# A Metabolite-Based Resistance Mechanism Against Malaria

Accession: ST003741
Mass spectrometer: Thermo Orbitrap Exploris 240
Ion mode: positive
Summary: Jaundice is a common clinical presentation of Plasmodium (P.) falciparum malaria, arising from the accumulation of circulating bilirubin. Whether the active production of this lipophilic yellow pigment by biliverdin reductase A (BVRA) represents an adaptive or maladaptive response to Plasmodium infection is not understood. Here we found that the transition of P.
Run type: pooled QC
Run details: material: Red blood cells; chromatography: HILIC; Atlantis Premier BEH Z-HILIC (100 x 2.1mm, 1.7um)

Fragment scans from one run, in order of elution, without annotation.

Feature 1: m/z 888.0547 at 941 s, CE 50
- 110.0713   1000
- 120.0809   501
- 129.1025   253
- 337.0014   177

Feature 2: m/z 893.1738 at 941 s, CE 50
- 467.1902   483
- 654.3654   1000
- 725.4173   366
- 767.4448   960
- 768.4321   551
- 768.9458   366
- 772.4203   420
- 820.4723   387
- 850.9965   392

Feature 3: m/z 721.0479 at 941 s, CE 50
- 710.3448   1000

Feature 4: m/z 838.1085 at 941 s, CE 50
- 94.2156   309
- 110.0714   1000
- 129.1024   537
- 547.6263   395

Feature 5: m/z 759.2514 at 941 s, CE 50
- 547.4476   1000
- 672.3353   938
- 726.4012   920

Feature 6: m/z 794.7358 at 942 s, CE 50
- 110.0710   932
- 113.4898   861
- 179.9496   982
- 228.4195   1000
- 366.4250   853

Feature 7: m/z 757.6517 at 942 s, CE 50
- 467.1901   642
- 596.3431   741
- 654.3563   1000
- 693.3726   716
- 749.4416   598
- 753.6089   801
- 755.4063   796

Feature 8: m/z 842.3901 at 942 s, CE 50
- 426.2512   586
- 654.3574   1000
- 767.4315   853
- 840.3397   697

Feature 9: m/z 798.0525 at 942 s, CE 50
- 438.7457   803
- 553.3149   1000
- 649.3531   735
- 767.4511   831

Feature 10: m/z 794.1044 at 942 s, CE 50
- 84.0808   839
- 86.0964   707
- 110.0015   542
- 110.0713   1000
- 749.0805   824

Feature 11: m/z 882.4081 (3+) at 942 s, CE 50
- 237.1343   1000
- 603.8289   764
- 1594.4855   715

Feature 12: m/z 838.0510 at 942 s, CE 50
- 110.0714   1000
- 120.0812   296
- 129.1022   392
- 136.0758   348
- 166.8535   314
- 712.9588   302

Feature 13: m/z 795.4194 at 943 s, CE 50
- 434.3501   1000

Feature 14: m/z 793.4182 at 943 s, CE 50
- 325.9256   1000
- 400.3172   839
- 655.5889   940
- 676.5551   913

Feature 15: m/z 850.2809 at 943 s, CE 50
- 410.3169   859
- 418.5416   1000

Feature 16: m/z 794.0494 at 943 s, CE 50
- 427.7484   836
- 445.8699   897
- 513.0177   652
- 514.4468   809
- 520.3358   745
- 619.4747   938
- 621.9847   774
- 660.7905   872
- 665.1213   719
- 683.3109   930
- 701.4236   779
- 710.2286   985
- 738.7020   1000

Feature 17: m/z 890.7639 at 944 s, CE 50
- 441.1953   241
- 467.1895   376
- 497.2120   280
- 524.2462   307
- 553.3089   501
- 637.3262   277
- 654.3552   838
- 655.3632   262
- 749.4409   302
- 767.4391   1000
- 768.4420   521
- 820.4860   379
- 821.4728   242
- 866.5094   349

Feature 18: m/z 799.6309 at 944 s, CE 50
- 467.1884   784
- 524.2505   1000
- 654.3668   763
- 767.4412   989

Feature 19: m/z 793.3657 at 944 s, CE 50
- 94.9022   1000
- 282.1947   887
- 373.3693   934
- 520.0323   880
- 571.0649   950

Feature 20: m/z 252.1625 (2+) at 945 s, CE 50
- 54.3975   87
- 61.5077   89
- 67.0541   132
- 71.1896   85
- 78.3556   88
- 84.0806   1000
- 100.0760   320
- 100.1923   90
- 117.1024   291
- 129.1021   97
- 169.0974   144
- 252.1626   132
- 375.2233   202
- 499.9662   83

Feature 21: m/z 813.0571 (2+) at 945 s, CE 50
- 228.4125   974
- 228.4373   1000
- 242.2583   942
- 284.2879   899
- 426.1128   900

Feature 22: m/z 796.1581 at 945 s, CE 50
- 796.2195   1000
- 814.5504   530
- 967.5425   607
- 1157.5966   649

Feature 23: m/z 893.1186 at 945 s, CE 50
- 546.2684   365
- 572.2832   350
- 637.3217   332
- 654.3622   680
- 767.4414   1000

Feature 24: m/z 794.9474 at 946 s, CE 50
- 85.9156   500
- 228.4290   1000
- 240.9520   496
- 766.3241   503

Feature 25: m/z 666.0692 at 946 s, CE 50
- 153.0303   1000
- 245.0661   946
- 365.4115   885
- 533.9407   919

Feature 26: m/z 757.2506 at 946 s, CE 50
- 467.1869   546
- 490.2885   385
- 524.2405   423
- 553.3060   816
- 653.3508   530
- 654.3557   1000
- 708.3630   395

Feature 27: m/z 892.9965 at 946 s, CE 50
- 476.2599   369
- 492.7188   323
- 524.2451   352
- 553.3162   439
- 654.3555   771
- 693.3746   356
- 767.4468   1000
- 772.9383   421

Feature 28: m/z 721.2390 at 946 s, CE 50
- 417.3698   717
- 654.3583   1000

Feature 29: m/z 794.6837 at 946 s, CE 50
- 84.0810   829
- 103.9476   606
- 110.0711   1000
- 312.9832   511
- 428.7964   598
- 430.4969   586

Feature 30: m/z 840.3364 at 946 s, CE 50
- 654.3622   1000
